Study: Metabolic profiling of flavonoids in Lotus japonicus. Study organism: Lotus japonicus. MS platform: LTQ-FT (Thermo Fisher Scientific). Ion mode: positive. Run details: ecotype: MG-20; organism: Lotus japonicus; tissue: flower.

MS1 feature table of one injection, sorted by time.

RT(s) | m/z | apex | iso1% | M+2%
2412 | 203.095 | 6.3e3 | - | -
2414 | 698.323 | 3.3e4 | - | -
2414 | 935.186 | 2.4e4 | - | -
2414 | 473.048 | 2.4e4 | - | -
2414 | 783.108 | 1.3e4 | - | -
2414 | 854.369 | 1.2e4 | - | -
2414 | 218.050 | 1.1e4 | - | -
2414 | 833.402 | 1.0e4 | - | -
2414 | 1121.731 | 1.0e4 | - | -
2414 | 405.706 | 4.1e3 | - | -
2416 | 479.111 | 2.1e4 | - | -
2418 | 239.560 | 9.8e3 | - | -
2418 | 375.234 | 5.3e3 | - | -
2421 | 668.230 | 4.3e4 | 50 | -
2421 | 756.365 | 1.8e4 | - | -
2421 | 550.169 | 1.3e4 | 53 | -
2421 | 267.236 | 9.5e3 | - | -
2421 | 305.143 | 7.8e3 | - | -
2421 | 465.102 | 7.4e3 | - | -
2421 | 224.735 | 6.0e3 | - | -
2423 | 371.132 | 3.6e4 | - | -
2423 | 294.264 | 1.8e4 | - | -
2423 | 405.710 | 9.1e3 | - | -
2423 | 270.140 | 6.1e3 | - | -
2425 | 949.201 | 2.7e4 | 57 | -
2425 | 287.055 | 2.3e4 | - | -
2425 | 225.056 | 2.1e4 | - | -
2425 | 1057.382 | 1.9e4 | - | -
2425 | 449.118 | 1.9e4 | - | -
2425 | 835.197 | 1.7e4 | - | -
2425 | 1245.224 | 1.4e4 | - | -
2425 | 235.546 | 9.7e3 | - | -
2428 | 459.596 | 2.8e4 | 40 | -
2428 | 1123.608 | 2.6e4 | - | -
2428 | 471.083 | 2.5e4 | - | -
2428 | 844.381 | 1.7e4 | - | -
2428 | 459.590 | 1.2e4 | - | -
2430 | 951.129 | 2.7e4 | 57 | -
2430 | 703.279 | 2.1e4 | - | -
2430 | 827.355 | 2.0e4 | - | -
2430 | 487.064 | 1.6e4 | - | -
2430 | 1140.737 | 1.1e4 | - | -
2430 | 449.125 | 7.8e3 | - | -
2432 | 285.058 | 6.6e3 | - | -
2435 | 272.191 | 1.1e4 | - | -
2435 | 559.864 | 7.7e3 | - | -
2435 | 1119.686 | 6.9e3 | - | -
2437 | 266.233 | 4.3e4 | - | -
2437 | 794.375 | 1.2e4 | - | -
2437 | 569.827 | 6.6e3 | - | -
2437 | 1124.794 | 6.1e3 | - | -
2440 | 1124.613 | 1.8e4 | - | -
2440 | 589.191 | 1.1e4 | - | -
2440 | 821.406 | 1.0e4 | - | -
2440 | 570.828 | 9.8e3 | - | -
2440 | 229.141 | 7.5e3 | - | -
2442 | 379.039 | 2.5e4 | - | -
2442 | 844.266 | 2.4e4 | - | -
2442 | 376.032 | 2.1e4 | - | -
2442 | 540.613 | 1.8e4 | 116 | -
2442 | 266.230 | 1.1e4 | - | -
2442 | 391.285 | 8.4e3 | - | -
2442 | 559.352 | 5.0e3 | - | -
2442 | 405.713 | 4.4e3 | - | -
2445 | 501.101 | 2.5e4 | - | -
2445 | 479.112 | 2.2e4 | - | -
2445 | 1110.667 | 1.4e4 | - | -
2445 | 1118.680 | 1.3e4 | - | -
2445 | 405.462 | 1.1e4 | - | -
2445 | 224.186 | 1.0e4 | - | -
2445 | 1139.610 | 9.4e3 | - | -
2445 | 818.414 | 9.2e3 | - | -
2445 | 607.166 | 9.2e3 | - | -
2445 | 811.396 | 8.7e3 | - | -
2445 | 207.159 | 8.2e3 | - | -
2445 | 375.234 | 6.9e3 | - | -
2445 | 203.095 | 5.3e3 | - | -
2447 | 382.030 | 5.8e3 | - | -
2451 | 266.233 | 4.0e4 | - | -
2451 | 783.312 | 2.7e4 | - | -
2451 | 260.113 | 1.4e4 | - | -
2451 | 250.209 | 1.2e4 | - | -
2451 | 280.922 | 1.1e4 | - | -
2451 | 305.143 | 8.3e3 | - | -
2453 | 551.343 | 8.0e3 | - | -
2453 | 1101.629 | 5.9e3 | - | -
2456 | 921.166 | 2.2e4 | - | -
2456 | 294.264 | 1.8e4 | - | -
2456 | 1384.260 | 1.6e4 | - | -
2456 | 814.988 | 1.3e4 | - | -
2456 | 449.086 | 1.3e4 | - | -
2456 | 1034.967 | 1.2e4 | - | -
2456 | 236.184 | 8.6e3 | - | -
2456 | 810.879 | 5.0e3 | - | -
2458 | 1364.285 | 3.2e4 | 139 | -
2458 | 741.224 | 2.1e4 | - | -
2458 | 458.092 | 1.1e4 | - | -
2458 | 377.036 | 5.5e3 | - | -
2460 | 449.118 | 4.2e4 | 22 | 106
2460 | 459.596 | 2.1e4 | 41 | -
